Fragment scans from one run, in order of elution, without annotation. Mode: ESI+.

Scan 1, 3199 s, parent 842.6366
| m/z | rel. int. |
|---|---|
| 184.069 | 12 |
| 305.987 | 8 |
| 655.582 | 10 |
| 656.686 | 14 |
| 657.616 | 100 |
| 659.509 | 8 |
| 701.583 | 47 |
| 783.526 | 57 |
| 784.632 | 6 |
| 824.607 | 13 |

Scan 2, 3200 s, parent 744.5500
| m/z | rel. int. |
|---|---|
| 184.013 | 7 |
| 575.540 | 11 |
| 601.623 | 9 |
| 602.626 | 13 |
| 603.570 | 100 |
| 684.516 | 4 |
| 685.545 | 6 |

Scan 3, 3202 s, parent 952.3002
| m/z | rel. int. |
|---|---|
| 267.017 | 16 |
| 341.129 | 22 |
| 355.163 | 68 |
| 371.159 | 25 |
| 429.080 | 100 |
| 445.268 | 15 |
| 503.120 | 9 |
| 651.313 | 8 |
| 888.466 | 10 |
| 889.254 | 22 |

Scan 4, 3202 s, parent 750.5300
| m/z | rel. int. |
|---|---|
| 184.026 | 3 |
| 364.314 | 77 |
| 365.302 | 100 |
| 366.277 | 49 |
| 385.307 | 19 |
| 386.311 | 40 |
| 387.312 | 29 |
| 609.606 | 4 |
| 731.612 | 3 |
| 732.626 | 41 |

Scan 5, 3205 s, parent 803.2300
| m/z | rel. int. |
|---|---|
| 184.031 | 100 |
| 618.731 | 23 |
| 679.485 | 25 |
| 742.662 | 18 |
| 743.640 | 60 |
| 744.552 | 69 |
| 745.643 | 33 |
| 759.640 | 40 |
| 784.666 | 74 |
| 785.715 | 70 |

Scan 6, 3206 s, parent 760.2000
| m/z | rel. int. |
|---|---|
| 184.065 | 100 |
| 185.059 | 18 |
| 186.089 | 2 |
| 355.083 | 9 |
| 371.122 | 13 |
| 429.136 | 2 |

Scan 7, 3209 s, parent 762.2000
| m/z | rel. int. |
|---|---|
| 184.073 | 100 |
| 185.077 | 28 |
| 186.078 | 20 |
| 187.081 | 2 |
| 223.064 | 7 |
| 299.062 | 3 |
| 355.070 | 10 |
| 356.071 | 6 |
| 357.068 | 9 |
| 621.485 | 3 |

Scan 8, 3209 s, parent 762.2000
| m/z | rel. int. |
|---|---|
| 184.009 | 67 |
| 184.979 | 25 |
| 186.005 | 22 |
| 355.070 | 76 |
| 356.074 | 42 |
| 357.085 | 69 |
| 371.098 | 100 |
| 372.091 | 55 |
| 373.091 | 99 |
| 431.068 | 22 |

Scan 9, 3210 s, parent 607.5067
| m/z | rel. int. |
|---|---|
| 261.306 | 4 |
| 267.198 | 4 |
| 277.225 | 4 |
| 279.238 | 100 |
| 291.188 | 4 |
| 309.194 | 6 |
| 495.312 | 7 |
| 551.362 | 87 |
| 589.555 | 18 |
| 590.531 | 4 |

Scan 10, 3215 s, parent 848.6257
| m/z | rel. int. |
|---|---|
| 183.975 | 42 |
| 476.387 | 29 |
| 478.195 | 19 |
| 663.666 | 30 |
| 785.738 | 19 |
| 788.450 | 40 |
| 789.489 | 35 |
| 790.647 | 39 |
| 830.605 | 100 |
| 831.609 | 33 |

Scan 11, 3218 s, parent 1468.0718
| m/z | rel. int. |
|---|---|
| 720.584 | 71 |
| 721.724 | 100 |
| 722.694 | 85 |
| 734.675 | 58 |
| 735.615 | 51 |
| 746.651 | 47 |
| 747.720 | 73 |
| 748.674 | 67 |
| 761.730 | 27 |
| 762.916 | 25 |

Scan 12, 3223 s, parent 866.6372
| m/z | rel. int. |
|---|---|
| 184.009 | 8 |
| 627.606 | 5 |
| 681.617 | 100 |
| 755.598 | 4 |
| 781.646 | 5 |
| 806.690 | 11 |
| 807.620 | 11 |
| 808.765 | 15 |
| 848.567 | 38 |
| 849.658 | 5 |

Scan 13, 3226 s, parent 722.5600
| m/z | rel. int. |
|---|---|
| 184.073 | 100 |
| 185.077 | 26 |
| 186.078 | 12 |

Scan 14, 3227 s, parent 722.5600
| m/z | rel. int. |
|---|---|
| 183.979 | 100 |
| 184.997 | 33 |
| 185.975 | 13 |
| 362.233 | 5 |
| 364.211 | 5 |
| 598.604 | 10 |
| 704.693 | 3 |

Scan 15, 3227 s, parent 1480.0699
| m/z | rel. int. |
|---|---|
| 721.652 | 55 |
| 732.666 | 45 |
| 733.666 | 100 |
| 734.682 | 60 |
| 746.723 | 69 |
| 747.673 | 100 |
| 748.699 | 58 |
| 758.679 | 41 |
| 759.630 | 67 |
| 760.674 | 61 |

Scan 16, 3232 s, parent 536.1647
| m/z | rel. int. |
|---|---|
| 149.045 | 55 |
| 167.056 | 13 |
| 221.085 | 13 |
| 223.064 | 11 |
| 281.052 | 74 |
| 299.062 | 100 |
| 341.018 | 10 |
| 344.977 | 24 |
| 359.029 | 16 |
| 415.037 | 48 |

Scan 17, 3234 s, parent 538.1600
| m/z | rel. int. |
|---|---|
| 149.045 | 86 |
| 151.042 | 24 |
| 281.051 | 64 |
| 282.052 | 31 |
| 283.049 | 72 |
| 299.062 | 82 |
| 300.063 | 37 |
| 301.059 | 100 |
| 346.974 | 31 |
| 417.035 | 77 |

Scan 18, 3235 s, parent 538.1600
| m/z | rel. int. |
|---|---|
| 281.054 | 9 |
| 282.033 | 5 |
| 283.028 | 13 |
| 505.131 | 39 |
| 520.538 | 6 |
| 521.193 | 100 |

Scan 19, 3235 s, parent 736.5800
| m/z | rel. int. |
|---|---|
| 184.032 | 100 |
| 184.998 | 30 |
| 185.993 | 11 |

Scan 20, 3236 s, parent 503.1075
| m/z | rel. int. |
|---|---|
| 149.045 | 100 |
| 167.055 | 24 |
| 221.084 | 19 |
| 281.051 | 56 |
| 299.062 | 75 |
| 326.966 | 11 |
| 341.018 | 10 |
| 344.976 | 46 |
| 359.028 | 20 |
| 415.037 | 37 |

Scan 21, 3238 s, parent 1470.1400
| m/z | rel. int. |
|---|---|
| 734.612 | 59 |
| 735.629 | 100 |
| 736.625 | 59 |
| 748.644 | 9 |
| 749.642 | 15 |
| 750.650 | 9 |
| 917.752 | 3 |
| 918.685 | 5 |
| 919.738 | 4 |
| 1411.104 | 6 |

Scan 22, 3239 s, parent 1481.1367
| m/z | rel. int. |
|---|---|
| 734.658 | 53 |
| 735.682 | 100 |
| 736.674 | 55 |
| 746.648 | 58 |
| 747.665 | 96 |
| 748.653 | 82 |
| 749.743 | 15 |
| 760.670 | 16 |
| 761.671 | 12 |
| 1423.149 | 14 |

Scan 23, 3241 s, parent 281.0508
| m/z | rel. int. |
|---|---|
| 265.020 | 14 |
| 266.999 | 3 |
| 281.052 | 100 |

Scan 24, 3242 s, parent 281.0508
| m/z | rel. int. |
|---|---|
| 107.091 | 27 |
| 115.097 | 26 |
| 171.176 | 51 |
| 204.998 | 26 |
| 207.177 | 36 |
| 221.205 | 45 |
| 235.105 | 100 |
| 249.251 | 45 |
| 265.099 | 43 |
| 266.089 | 31 |

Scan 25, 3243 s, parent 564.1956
| m/z | rel. int. |
|---|---|
| 423.386 | 35 |
| 445.178 | 26 |
| 466.122 | 34 |
| 476.113 | 38 |
| 487.357 | 26 |
| 519.216 | 91 |
| 528.528 | 27 |
| 545.498 | 52 |
| 546.501 | 100 |
| 547.447 | 30 |

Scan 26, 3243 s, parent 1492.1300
| m/z | rel. int. |
|---|---|
| 734.630 | 89 |
| 746.652 | 3 |
| 748.634 | 14 |
| 756.596 | 10 |
| 757.649 | 17 |
| 758.600 | 100 |
| 772.637 | 11 |
| 917.671 | 6 |
| 941.691 | 6 |
| 1433.170 | 5 |

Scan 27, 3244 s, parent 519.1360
| m/z | rel. int. |
|---|---|
| 149.045 | 71 |
| 167.055 | 19 |
| 221.084 | 11 |
| 281.051 | 74 |
| 299.062 | 100 |
| 326.966 | 9 |
| 341.018 | 8 |
| 344.976 | 32 |
| 359.028 | 15 |
| 415.036 | 20 |

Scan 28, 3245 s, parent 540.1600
| m/z | rel. int. |
|---|---|
| 149.045 | 58 |
| 151.042 | 47 |
| 283.048 | 75 |
| 285.045 | 30 |
| 299.061 | 24 |
| 301.059 | 100 |
| 302.059 | 35 |
| 303.056 | 44 |
| 417.034 | 23 |
| 419.032 | 62 |

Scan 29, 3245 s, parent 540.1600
| m/z | rel. int. |
|---|---|
| 281.048 | 2 |
| 282.034 | 3 |
| 283.036 | 11 |
| 284.036 | 4 |
| 285.026 | 7 |
| 506.218 | 4 |
| 507.154 | 39 |
| 522.370 | 8 |
| 523.172 | 100 |

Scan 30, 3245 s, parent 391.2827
| m/z | rel. int. |
|---|---|
| 149.023 | 13 |
| 293.303 | 100 |
| 391.280 | 94 |

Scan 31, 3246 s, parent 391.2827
| m/z | rel. int. |
|---|---|
| 113.083 | 29 |
| 148.986 | 99 |
| 166.988 | 21 |
| 260.978 | 21 |
| 279.129 | 100 |
| 279.942 | 3 |
| 292.303 | 10 |
| 293.299 | 27 |
| 373.448 | 8 |

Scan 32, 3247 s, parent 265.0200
| m/z | rel. int. |
|---|---|
| 135.145 | 6 |
| 137.129 | 7 |
| 141.009 | 7 |
| 155.089 | 9 |
| 181.040 | 10 |
| 201.189 | 9 |
| 205.214 | 7 |
| 207.263 | 15 |
| 247.170 | 100 |
| 248.979 | 10 |

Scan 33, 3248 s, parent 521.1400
| m/z | rel. int. |
|---|---|
| 281.015 | 22 |
| 282.018 | 13 |
| 283.016 | 33 |
| 502.554 | 5 |
| 503.805 | 7 |
| 505.115 | 100 |

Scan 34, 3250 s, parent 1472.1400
| m/z | rel. int. |
|---|---|
| 125.000 | 5 |
| 184.073 | 100 |
| 185.077 | 22 |
| 186.078 | 11 |

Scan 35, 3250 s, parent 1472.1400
| m/z | rel. int. |
|---|---|
| 734.664 | 24 |
| 735.659 | 69 |
| 736.643 | 100 |
| 737.648 | 68 |
| 738.648 | 24 |
| 749.702 | 12 |
| 750.667 | 16 |
| 751.763 | 11 |
| 920.796 | 5 |
| 1413.137 | 9 |

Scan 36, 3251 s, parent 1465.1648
| m/z | rel. int. |
|---|---|
| 713.658 | 2 |
| 731.689 | 59 |
| 734.641 | 72 |
| 745.766 | 4 |
| 748.630 | 7 |
| 914.851 | 2 |
| 917.712 | 100 |

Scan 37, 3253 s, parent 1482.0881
| m/z | rel. int. |
|---|---|
| 734.613 | 76 |
| 735.697 | 19 |
| 736.663 | 19 |
| 737.677 | 7 |
| 748.617 | 37 |
| 749.621 | 51 |
| 750.595 | 100 |
| 764.723 | 10 |
| 933.694 | 7 |
| 1425.126 | 9 |

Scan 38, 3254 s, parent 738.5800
| m/z | rel. int. |
|---|---|
| 125.000 | 8 |
| 127.004 | 3 |
| 184.073 | 100 |
| 185.077 | 44 |
| 186.078 | 46 |
| 187.081 | 11 |

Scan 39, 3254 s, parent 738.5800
| m/z | rel. int. |
|---|---|
| 183.994 | 100 |
| 185.006 | 54 |
| 186.003 | 55 |
| 186.990 | 15 |
| 187.997 | 4 |
| 499.343 | 3 |
| 679.511 | 5 |

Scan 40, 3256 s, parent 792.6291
| m/z | rel. int. |
|---|---|
| 183.979 | 79 |
| 184.825 | 2 |
| 552.406 | 2 |
| 607.732 | 3 |
| 651.563 | 100 |
| 652.248 | 6 |
| 732.547 | 3 |
| 733.634 | 3 |
| 734.601 | 49 |
| 774.735 | 3 |

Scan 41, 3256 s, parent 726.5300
| m/z | rel. int. |
|---|---|
| 361.284 | 17 |
| 362.328 | 31 |
| 363.358 | 21 |
| 364.222 | 56 |
| 365.230 | 100 |
| 366.270 | 48 |
| 366.965 | 3 |
| 667.631 | 3 |
| 706.657 | 2 |
| 708.596 | 40 |

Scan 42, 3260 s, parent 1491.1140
| m/z | rel. int. |
|---|---|
| 146.982 | 100 |
| 184.073 | 42 |
| 551.504 | 33 |
| 552.505 | 23 |
| 573.486 | 74 |
| 574.487 | 54 |
| 697.478 | 61 |
| 698.481 | 50 |
| 756.550 | 38 |
| 757.555 | 49 |

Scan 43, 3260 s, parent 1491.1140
| m/z | rel. int. |
|---|---|
| 552.619 | 3 |
| 573.485 | 14 |
| 574.527 | 12 |
| 697.495 | 20 |
| 698.526 | 16 |
| 748.619 | 11 |
| 749.624 | 10 |
| 756.645 | 100 |
| 757.601 | 99 |
| 758.256 | 4 |

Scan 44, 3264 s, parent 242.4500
| m/z | rel. int. |
|---|---|
| 169.075 | 6 |
| 182.195 | 8 |
| 197.144 | 15 |
| 200.157 | 8 |
| 201.200 | 7 |
| 206.250 | 14 |
| 214.120 | 6 |
| 215.249 | 7 |
| 224.220 | 100 |
| 225.194 | 66 |

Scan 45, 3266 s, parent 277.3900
| m/z | rel. int. |
|---|---|
| 203.074 | 73 |
| 219.082 | 20 |
| 221.172 | 16 |
| 231.227 | 26 |
| 235.179 | 51 |
| 241.152 | 13 |
| 249.212 | 19 |
| 259.136 | 100 |
| 260.215 | 23 |
| 268.273 | 13 |

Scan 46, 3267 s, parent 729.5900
| m/z | rel. int. |
|---|---|
| 184.061 | 55 |
| 364.264 | 16 |
| 365.330 | 23 |
| 366.347 | 20 |
| 367.290 | 12 |
| 605.506 | 43 |
| 631.578 | 56 |
| 669.641 | 15 |
| 670.525 | 100 |
| 711.542 | 48 |

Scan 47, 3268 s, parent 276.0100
| m/z | rel. int. |
|---|---|
| 213.108 | 18 |
| 223.083 | 10 |
| 230.263 | 12 |
| 232.283 | 15 |
| 234.202 | 38 |
| 240.195 | 14 |
| 241.229 | 20 |
| 257.178 | 52 |
| 258.239 | 81 |
| 259.134 | 100 |

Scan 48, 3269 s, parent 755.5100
| m/z | rel. int. |
|---|---|
| 478.462 | 6 |
| 479.344 | 7 |
| 480.388 | 8 |
| 572.481 | 13 |
| 614.617 | 42 |
| 626.859 | 29 |
| 627.953 | 6 |
| 631.580 | 10 |
| 695.574 | 23 |
| 696.558 | 100 |

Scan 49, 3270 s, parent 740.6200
| m/z | rel. int. |
|---|---|
| 146.982 | 17 |
| 184.074 | 100 |
| 185.077 | 34 |
| 186.078 | 61 |
| 187.081 | 24 |
| 188.082 | 12 |
| 266.284 | 11 |
| 535.509 | 16 |
| 551.503 | 7 |
| 681.482 | 21 |

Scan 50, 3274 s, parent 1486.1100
| m/z | rel. int. |
|---|---|
| 718.750 | 19 |
| 734.648 | 48 |
| 735.735 | 100 |
| 736.702 | 39 |
| 749.776 | 31 |
| 750.674 | 62 |
| 751.697 | 86 |
| 752.652 | 73 |
| 765.727 | 28 |
| 1119.194 | 22 |

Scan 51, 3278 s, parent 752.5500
| m/z | rel. int. |
|---|---|
| 184.054 | 42 |
| 362.272 | 45 |
| 364.275 | 73 |
| 365.253 | 100 |
| 366.247 | 46 |
| 388.333 | 55 |
| 390.334 | 88 |
| 391.263 | 97 |
| 392.284 | 70 |
| 734.595 | 88 |

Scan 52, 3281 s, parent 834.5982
| m/z | rel. int. |
|---|---|
| 184.017 | 100 |
| 267.976 | 4 |
| 506.284 | 3 |
| 560.227 | 5 |
| 649.607 | 5 |
| 650.704 | 5 |
| 773.599 | 5 |
| 774.591 | 27 |
| 775.624 | 11 |
| 816.582 | 6 |

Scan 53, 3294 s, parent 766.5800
| m/z | rel. int. |
|---|---|
| 183.976 | 74 |
| 478.324 | 3 |
| 526.350 | 7 |
| 625.527 | 100 |
| 626.140 | 4 |
| 638.320 | 4 |
| 706.512 | 8 |
| 707.550 | 35 |

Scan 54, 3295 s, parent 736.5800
| m/z | rel. int. |
|---|---|
| 184.002 | 100 |
| 185.027 | 31 |
| 186.029 | 12 |

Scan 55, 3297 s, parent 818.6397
| m/z | rel. int. |
|---|---|
| 184.057 | 55 |
| 478.517 | 4 |
| 562.427 | 5 |
| 633.705 | 14 |
| 677.626 | 73 |
| 678.447 | 4 |
| 758.632 | 48 |
| 759.618 | 51 |
| 760.688 | 100 |
| 800.755 | 12 |

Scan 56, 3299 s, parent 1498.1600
| m/z | rel. int. |
|---|---|
| 125.000 | 3 |
| 184.073 | 100 |
| 185.077 | 21 |
| 186.078 | 13 |
| 1297.796 | 2 |

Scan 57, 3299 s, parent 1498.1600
| m/z | rel. int. |
|---|---|
| 734.652 | 24 |
| 735.634 | 73 |
| 736.634 | 99 |
| 737.638 | 75 |
| 738.621 | 20 |
| 760.692 | 23 |
| 761.668 | 77 |
| 762.668 | 100 |
| 763.635 | 74 |
| 764.641 | 32 |

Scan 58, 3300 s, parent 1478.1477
| m/z | rel. int. |
|---|---|
| 734.630 | 57 |
| 735.648 | 51 |
| 744.627 | 94 |
| 745.644 | 100 |
| 748.640 | 14 |
| 749.685 | 10 |
| 758.767 | 12 |
| 759.651 | 10 |
| 918.771 | 7 |
| 1420.219 | 11 |

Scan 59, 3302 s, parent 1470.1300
| m/z | rel. int. |
|---|---|
| 734.625 | 61 |
| 735.603 | 100 |
| 736.585 | 58 |
| 748.590 | 9 |
| 749.637 | 16 |
| 750.651 | 8 |
| 917.728 | 3 |
| 918.654 | 6 |
| 919.743 | 4 |
| 1411.244 | 6 |

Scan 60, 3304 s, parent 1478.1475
| m/z | rel. int. |
|---|---|
| 718.626 | 8 |
| 734.629 | 54 |
| 744.653 | 100 |
| 745.544 | 5 |
| 748.743 | 12 |
| 758.652 | 12 |
| 760.725 | 6 |
| 917.719 | 7 |
| 927.754 | 3 |
| 1419.237 | 5 |

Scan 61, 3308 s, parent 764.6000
| m/z | rel. int. |
|---|---|
| 125.000 | 7 |
| 127.004 | 2 |
| 184.073 | 100 |
| 185.077 | 36 |
| 186.078 | 37 |
| 187.081 | 8 |

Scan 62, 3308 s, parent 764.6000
| m/z | rel. int. |
|---|---|
| 184.015 | 100 |
| 184.997 | 41 |
| 186.000 | 43 |
| 186.998 | 9 |
| 188.083 | 2 |
| 623.562 | 7 |
| 705.628 | 4 |
| 721.625 | 3 |
| 746.649 | 4 |

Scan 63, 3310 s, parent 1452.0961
| m/z | rel. int. |
|---|---|
| 692.644 | 10 |
| 706.757 | 6 |
| 717.725 | 5 |
| 718.659 | 100 |
| 732.675 | 8 |
| 734.662 | 53 |
| 748.779 | 5 |
| 760.669 | 13 |
| 917.939 | 8 |
| 918.878 | 5 |

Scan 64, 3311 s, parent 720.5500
| m/z | rel. int. |
|---|---|
| 169.987 | 3 |
| 184.031 | 25 |
| 551.554 | 86 |
| 552.185 | 4 |
| 577.579 | 10 |
| 578.599 | 14 |
| 579.576 | 100 |
| 580.452 | 3 |

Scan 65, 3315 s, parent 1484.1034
| m/z | rel. int. |
|---|---|
| 734.648 | 45 |
| 735.636 | 64 |
| 736.609 | 14 |
| 749.787 | 17 |
| 750.832 | 71 |
| 751.689 | 100 |
| 764.742 | 13 |
| 776.663 | 8 |
| 834.784 | 14 |
| 934.807 | 11 |

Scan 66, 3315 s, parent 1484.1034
| m/z | rel. int. |
|---|---|
| 721.723 | 13 |
| 734.752 | 100 |
| 735.804 | 28 |
| 736.691 | 21 |
| 748.829 | 26 |
| 749.805 | 92 |
| 750.737 | 58 |
| 764.734 | 20 |
| 917.957 | 18 |
| 1425.135 | 17 |

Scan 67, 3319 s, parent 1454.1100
| m/z | rel. int. |
|---|---|
| 693.626 | 5 |
| 718.578 | 5 |
| 719.546 | 10 |
| 720.569 | 57 |
| 722.759 | 6 |
| 734.601 | 100 |
| 735.659 | 10 |
| 748.768 | 21 |
| 760.669 | 14 |
| 1395.021 | 12 |

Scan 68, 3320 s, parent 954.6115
| m/z | rel. int. |
|---|---|
| 302.012 | 18 |
| 372.206 | 20 |
| 612.568 | 66 |
| 662.467 | 18 |
| 744.481 | 34 |
| 792.698 | 21 |
| 882.612 | 18 |
| 893.075 | 29 |
| 936.818 | 100 |
| 945.741 | 21 |

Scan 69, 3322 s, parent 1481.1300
| m/z | rel. int. |
|---|---|
| 720.682 | 65 |
| 721.604 | 47 |
| 734.602 | 76 |
| 735.683 | 66 |
| 745.642 | 41 |
| 746.602 | 100 |
| 747.572 | 97 |
| 760.623 | 86 |
| 761.633 | 98 |
| 775.674 | 19 |

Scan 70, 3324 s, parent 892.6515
| m/z | rel. int. |
|---|---|
| 280.994 | 16 |
| 355.084 | 100 |
| 371.076 | 22 |
| 429.128 | 28 |
| 445.206 | 28 |
| 503.176 | 29 |
| 577.286 | 15 |
| 707.735 | 20 |
| 815.286 | 44 |
| 829.313 | 30 |

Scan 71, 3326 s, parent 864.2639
| m/z | rel. int. |
|---|---|
| 281.019 | 12 |
| 355.086 | 99 |
| 371.098 | 19 |
| 429.123 | 28 |
| 445.107 | 23 |
| 503.142 | 28 |
| 519.192 | 9 |
| 577.103 | 19 |
| 815.164 | 100 |
| 829.283 | 31 |

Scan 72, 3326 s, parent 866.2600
| m/z | rel. int. |
|---|---|
| 355.057 | 45 |
| 356.047 | 34 |
| 357.031 | 37 |
| 429.178 | 12 |
| 431.100 | 15 |
| 447.073 | 11 |
| 504.152 | 10 |
| 505.137 | 19 |
| 817.107 | 100 |
| 831.305 | 31 |

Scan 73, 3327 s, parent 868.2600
| m/z | rel. int. |
|---|---|
| 355.078 | 26 |
| 356.106 | 25 |
| 357.072 | 49 |
| 358.108 | 15 |
| 359.162 | 14 |
| 431.102 | 12 |
| 581.220 | 13 |
| 818.329 | 19 |
| 819.239 | 100 |
| 833.435 | 24 |

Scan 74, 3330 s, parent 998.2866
| m/z | rel. int. |
|---|---|
| 281.066 | 11 |
| 341.081 | 15 |
| 355.169 | 22 |
| 356.147 | 14 |
| 429.133 | 26 |
| 430.223 | 25 |
| 503.231 | 15 |
| 504.217 | 29 |
| 963.268 | 20 |
| 964.314 | 100 |

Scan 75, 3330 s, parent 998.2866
| m/z | rel. int. |
|---|---|
| 281.065 | 10 |
| 341.042 | 10 |
| 355.098 | 25 |
| 371.120 | 17 |
| 429.102 | 51 |
| 445.170 | 17 |
| 503.103 | 29 |
| 961.261 | 6 |
| 962.031 | 8 |
| 963.263 | 100 |

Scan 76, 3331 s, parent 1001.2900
| m/z | rel. int. |
|---|---|
| 281.074 | 7 |
| 355.144 | 9 |
| 356.158 | 13 |
| 372.236 | 11 |
| 429.108 | 19 |
| 430.173 | 20 |
| 431.128 | 18 |
| 504.366 | 9 |
| 506.280 | 12 |
| 966.191 | 100 |

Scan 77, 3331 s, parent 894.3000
| m/z | rel. int. |
|---|---|
| 355.043 | 96 |
| 356.136 | 54 |
| 357.062 | 63 |
| 429.126 | 23 |
| 447.170 | 22 |
| 503.152 | 22 |
| 505.100 | 29 |
| 816.278 | 23 |
| 817.236 | 100 |
| 831.309 | 52 |

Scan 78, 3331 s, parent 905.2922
| m/z | rel. int. |
|---|---|
| 354.092 | 30 |
| 504.458 | 31 |
| 593.571 | 27 |
| 635.604 | 58 |
| 842.705 | 23 |
| 846.710 | 44 |
| 860.561 | 100 |
| 886.719 | 32 |
| 887.753 | 89 |
| 888.852 | 24 |

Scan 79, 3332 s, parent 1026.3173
| m/z | rel. int. |
|---|---|
| 281.075 | 44 |
| 355.034 | 81 |
| 356.157 | 35 |
| 372.142 | 34 |
| 429.118 | 100 |
| 430.077 | 73 |
| 446.218 | 39 |
| 503.202 | 92 |
| 504.138 | 75 |
| 964.220 | 82 |

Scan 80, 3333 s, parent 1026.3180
| m/z | rel. int. |
|---|---|
| 267.034 | 19 |
| 281.070 | 48 |
| 341.142 | 23 |
| 355.047 | 65 |
| 371.136 | 46 |
| 429.103 | 100 |
| 445.149 | 25 |
| 503.162 | 68 |
| 519.244 | 12 |
| 963.295 | 46 |

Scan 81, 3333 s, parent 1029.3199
| m/z | rel. int. |
|---|---|
| 281.091 | 82 |
| 282.120 | 66 |
| 356.144 | 77 |
| 429.192 | 97 |
| 430.193 | 99 |
| 431.188 | 65 |
| 504.146 | 78 |
| 505.173 | 75 |
| 506.195 | 100 |
| 966.493 | 68 |

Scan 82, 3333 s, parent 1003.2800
| m/z | rel. int. |
|---|---|
| 342.016 | 9 |
| 357.141 | 10 |
| 358.063 | 13 |
| 372.136 | 8 |
| 373.121 | 14 |
| 431.188 | 18 |
| 431.981 | 19 |
| 505.253 | 8 |
| 506.297 | 8 |
| 968.299 | 100 |

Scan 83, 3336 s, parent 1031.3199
| m/z | rel. int. |
|---|---|
| 355.130 | 34 |
| 357.082 | 35 |
| 372.089 | 34 |
| 431.041 | 39 |
| 432.023 | 80 |
| 504.282 | 33 |
| 505.206 | 45 |
| 506.131 | 61 |
| 507.246 | 34 |
| 968.323 | 100 |

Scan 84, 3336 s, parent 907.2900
| m/z | rel. int. |
|---|---|
| 281.038 | 32 |
| 341.054 | 30 |
| 342.050 | 32 |
| 355.045 | 76 |
| 429.261 | 71 |
| 430.111 | 100 |
| 788.519 | 30 |
| 862.645 | 40 |
| 868.774 | 40 |
| 889.366 | 56 |

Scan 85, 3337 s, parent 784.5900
| m/z | rel. int. |
|---|---|
| 183.998 | 24 |
| 599.551 | 3 |
| 600.561 | 14 |
| 601.550 | 9 |
| 723.623 | 9 |
| 724.582 | 100 |
| 725.520 | 57 |
| 726.244 | 3 |

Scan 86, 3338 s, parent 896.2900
| m/z | rel. int. |
|---|---|
| 283.135 | 23 |
| 355.135 | 32 |
| 356.145 | 70 |
| 357.125 | 91 |
| 358.176 | 40 |
| 359.147 | 32 |
| 505.173 | 39 |
| 818.633 | 47 |
| 819.311 | 100 |
| 833.286 | 41 |

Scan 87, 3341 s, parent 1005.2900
| m/z | rel. int. |
|---|---|
| 969.653 | 30 |
| 970.427 | 100 |

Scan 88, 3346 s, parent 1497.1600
| m/z | rel. int. |
|---|---|
| 734.641 | 40 |
| 735.667 | 82 |
| 736.662 | 74 |
| 737.667 | 33 |
| 760.652 | 38 |
| 761.687 | 100 |
| 762.675 | 94 |
| 763.660 | 47 |
| 775.687 | 15 |
| 1438.222 | 18 |

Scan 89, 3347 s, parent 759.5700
| m/z | rel. int. |
|---|---|
| 184.042 | 100 |
| 185.032 | 16 |
| 281.139 | 4 |
| 282.074 | 3 |
| 503.211 | 3 |
| 504.229 | 6 |
| 576.662 | 8 |
| 699.690 | 7 |
| 700.587 | 41 |
| 741.607 | 4 |

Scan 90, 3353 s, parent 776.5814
| m/z | rel. int. |
|---|---|
| 184.011 | 49 |
| 364.258 | 29 |
| 387.304 | 35 |
| 388.282 | 9 |
| 390.265 | 100 |
| 413.294 | 14 |
| 416.309 | 24 |
| 635.558 | 16 |
| 716.579 | 6 |
| 758.609 | 49 |

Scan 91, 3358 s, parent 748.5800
| m/z | rel. int. |
|---|---|
| 183.999 | 100 |
| 266.257 | 3 |
| 364.229 | 73 |
| 364.845 | 4 |
| 385.250 | 31 |
| 607.514 | 7 |
| 650.545 | 8 |
| 689.524 | 3 |
| 705.476 | 7 |
| 730.519 | 17 |

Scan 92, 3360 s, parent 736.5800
| m/z | rel. int. |
|---|---|
| 184.000 | 100 |
| 185.010 | 29 |
| 186.012 | 12 |

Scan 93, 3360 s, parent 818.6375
| m/z | rel. int. |
|---|---|
| 184.090 | 16 |
| 633.753 | 7 |
| 677.605 | 36 |
| 760.611 | 100 |
| 800.683 | 7 |
| 801.878 | 2 |

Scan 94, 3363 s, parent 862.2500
| m/z | rel. int. |
|---|---|
| 184.026 | 100 |
| 184.969 | 6 |
| 341.037 | 14 |
| 355.122 | 13 |
| 371.212 | 21 |
| 429.140 | 18 |
| 445.118 | 24 |
| 677.691 | 7 |
| 843.638 | 7 |
| 844.798 | 7 |

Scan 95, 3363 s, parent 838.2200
| m/z | rel. int. |
|---|---|
| 184.011 | 100 |
| 185.014 | 19 |
| 357.104 | 19 |
| 373.083 | 34 |
| 431.079 | 30 |
| 447.092 | 36 |
| 448.094 | 22 |
| 449.117 | 23 |
| 652.596 | 35 |
| 653.607 | 56 |

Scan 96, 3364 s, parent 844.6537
| m/z | rel. int. |
|---|---|
| 184.022 | 17 |
| 562.271 | 4 |
| 659.649 | 46 |
| 661.554 | 4 |
| 703.641 | 100 |
| 784.628 | 5 |
| 785.519 | 13 |
| 786.666 | 17 |
| 801.375 | 4 |
| 826.663 | 24 |

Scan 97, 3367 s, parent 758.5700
| m/z | rel. int. |
|---|---|
| 184.012 | 100 |
| 185.000 | 3 |
| 502.940 | 2 |
| 574.506 | 4 |
| 575.585 | 3 |
| 697.594 | 4 |
| 698.546 | 35 |
| 699.528 | 27 |
| 740.763 | 2 |

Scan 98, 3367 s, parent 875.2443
| m/z | rel. int. |
|---|---|
| 184.066 | 33 |
| 292.109 | 86 |
| 506.429 | 21 |
| 689.598 | 22 |
| 690.643 | 26 |
| 814.772 | 34 |
| 815.621 | 81 |
| 816.669 | 44 |
| 856.656 | 100 |
| 857.689 | 93 |

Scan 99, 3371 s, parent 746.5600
| m/z | rel. int. |
|---|---|
| 184.034 | 46 |
| 184.976 | 4 |
| 577.613 | 12 |
| 603.653 | 9 |
| 604.660 | 13 |
| 605.606 | 100 |
| 606.368 | 4 |
| 703.557 | 9 |
| 728.712 | 3 |

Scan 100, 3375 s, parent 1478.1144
| m/z | rel. int. |
|---|---|
| 125.000 | 8 |
| 184.073 | 100 |
| 187.034 | 3 |
| 606.064 | 3 |
| 1111.648 | 4 |
| 1157.357 | 13 |
| 1268.055 | 4 |
| 1297.929 | 13 |
| 1309.148 | 4 |
| 1459.623 | 6 |

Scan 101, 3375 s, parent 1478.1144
| m/z | rel. int. |
|---|---|
| 718.688 | 50 |
| 732.806 | 15 |
| 733.783 | 8 |
| 734.586 | 100 |
| 744.718 | 95 |
| 746.825 | 6 |
| 748.798 | 18 |
| 758.735 | 11 |
| 760.771 | 34 |
| 1419.154 | 8 |

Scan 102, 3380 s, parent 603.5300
| m/z | rel. int. |
|---|---|
| 149.096 | 15 |
| 163.126 | 15 |
| 245.274 | 20 |
| 249.263 | 15 |
| 263.235 | 95 |
| 265.241 | 62 |
| 267.257 | 42 |
| 319.274 | 100 |
| 529.569 | 42 |
| 547.567 | 17 |

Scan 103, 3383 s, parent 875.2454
| m/z | rel. int. |
|---|---|
| 299.960 | 63 |
| 478.064 | 43 |
| 504.507 | 100 |
| 505.365 | 47 |
| 506.418 | 38 |
| 560.308 | 58 |
| 816.555 | 41 |
| 817.746 | 84 |
| 858.691 | 42 |
| 859.735 | 64 |

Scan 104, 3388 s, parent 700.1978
| m/z | rel. int. |
|---|---|
| 207.051 | 6 |
| 237.062 | 100 |
| 311.089 | 21 |
| 337.287 | 9 |
| 364.295 | 31 |
| 388.296 | 3 |
| 429.133 | 7 |
| 575.536 | 3 |
| 682.616 | 8 |
| 683.251 | 4 |

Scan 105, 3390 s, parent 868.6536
| m/z | rel. int. |
|---|---|
| 502.538 | 6 |
| 564.322 | 5 |
| 584.419 | 8 |
| 683.716 | 37 |
| 783.807 | 6 |
| 808.734 | 5 |
| 809.657 | 16 |
| 810.683 | 100 |
| 850.729 | 37 |
| 851.640 | 5 |

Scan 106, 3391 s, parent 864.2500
| m/z | rel. int. |
|---|---|
| 183.985 | 100 |
| 185.073 | 14 |
| 355.072 | 19 |
| 371.095 | 14 |
| 445.232 | 14 |
| 679.675 | 11 |
| 782.663 | 46 |
| 805.636 | 10 |
| 815.246 | 12 |
| 846.627 | 11 |

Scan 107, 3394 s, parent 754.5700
| m/z | rel. int. |
|---|---|
| 364.282 | 79 |
| 365.277 | 100 |
| 366.291 | 52 |
| 389.357 | 23 |
| 390.328 | 46 |
| 391.339 | 40 |
| 571.519 | 4 |
| 613.631 | 29 |
| 695.576 | 30 |
| 736.633 | 41 |

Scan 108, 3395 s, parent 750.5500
| m/z | rel. int. |
|---|---|
| 183.985 | 47 |
| 185.026 | 12 |
| 361.252 | 14 |
| 364.229 | 100 |
| 387.267 | 40 |
| 390.247 | 79 |
| 392.309 | 8 |
| 609.547 | 8 |
| 626.530 | 11 |
| 732.578 | 29 |

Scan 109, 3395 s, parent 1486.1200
| m/z | rel. int. |
|---|---|
| 734.703 | 36 |
| 735.751 | 31 |
| 736.797 | 51 |
| 737.724 | 37 |
| 748.824 | 24 |
| 750.025 | 39 |
| 750.754 | 100 |
| 752.656 | 29 |
| 859.739 | 35 |
| 1468.219 | 22 |

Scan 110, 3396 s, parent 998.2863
| m/z | rel. int. |
|---|---|
| 355.102 | 38 |
| 370.200 | 90 |
| 429.018 | 100 |
| 503.150 | 43 |
| 938.447 | 34 |
| 954.606 | 33 |
| 962.823 | 90 |
| 963.495 | 40 |
| 980.058 | 71 |
| 980.951 | 71 |

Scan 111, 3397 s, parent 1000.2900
| m/z | rel. int. |
|---|---|
| 355.144 | 21 |
| 430.240 | 32 |
| 431.050 | 22 |
| 504.167 | 26 |
| 505.306 | 17 |
| 963.898 | 18 |
| 964.674 | 41 |
| 965.406 | 100 |
| 981.750 | 39 |
| 983.028 | 26 |

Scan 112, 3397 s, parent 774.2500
| m/z | rel. int. |
|---|---|
| 120.966 | 10 |
| 164.008 | 27 |
| 184.073 | 100 |
| 279.269 | 5 |
| 385.274 | 7 |
| 491.254 | 10 |
| 611.541 | 7 |
| 633.522 | 20 |
| 649.515 | 4 |
| 731.499 | 49 |

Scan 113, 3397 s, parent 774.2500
| m/z | rel. int. |
|---|---|
| 184.037 | 16 |
| 385.327 | 6 |
| 386.296 | 8 |
| 390.328 | 18 |
| 633.612 | 15 |
| 649.624 | 17 |
| 650.594 | 9 |
| 651.629 | 8 |
| 731.548 | 100 |
| 756.639 | 5 |

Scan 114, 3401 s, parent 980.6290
| m/z | rel. int. |
|---|---|
| 281.080 | 38 |
| 341.110 | 22 |
| 355.081 | 32 |
| 429.076 | 80 |
| 503.225 | 78 |
| 921.088 | 20 |
| 934.920 | 23 |
| 962.369 | 86 |
| 963.154 | 100 |
| 963.927 | 41 |

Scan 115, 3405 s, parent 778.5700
| m/z | rel. int. |
|---|---|
| 385.332 | 19 |
| 386.331 | 32 |
| 387.356 | 24 |
| 389.371 | 28 |
| 390.325 | 74 |
| 392.357 | 71 |
| 393.344 | 100 |
| 394.313 | 51 |
| 637.655 | 15 |
| 760.656 | 50 |

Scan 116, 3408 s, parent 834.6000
| m/z | rel. int. |
|---|---|
| 184.003 | 67 |
| 355.055 | 17 |
| 371.070 | 20 |
| 429.063 | 13 |
| 445.128 | 14 |
| 649.538 | 14 |
| 650.554 | 13 |
| 774.589 | 100 |
| 775.566 | 65 |
| 776.573 | 18 |

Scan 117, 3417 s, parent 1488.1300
| m/z | rel. int. |
|---|---|
| 718.623 | 23 |
| 754.791 | 38 |
| 757.739 | 21 |
| 770.641 | 100 |
| 786.789 | 38 |
| 884.830 | 28 |
| 910.816 | 27 |
| 953.848 | 27 |
| 1428.576 | 33 |
| 1429.272 | 37 |

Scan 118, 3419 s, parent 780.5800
| m/z | rel. int. |
|---|---|
| 104.107 | 13 |
| 132.102 | 5 |
| 146.982 | 22 |
| 184.073 | 100 |
| 389.306 | 7 |
| 390.309 | 18 |
| 391.312 | 10 |
| 575.502 | 9 |
| 597.484 | 20 |
| 721.467 | 4 |

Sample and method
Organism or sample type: Mus musculus
MS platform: LTQ Orbitrap Velos
Sample: method: lipidomics LC-MS/MS positive mode, LTQ Orbitrap Velos; time: 4 days; material: lung
Project: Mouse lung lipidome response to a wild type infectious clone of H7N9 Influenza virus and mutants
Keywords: omics, lipidomics, H7N9
MassIVE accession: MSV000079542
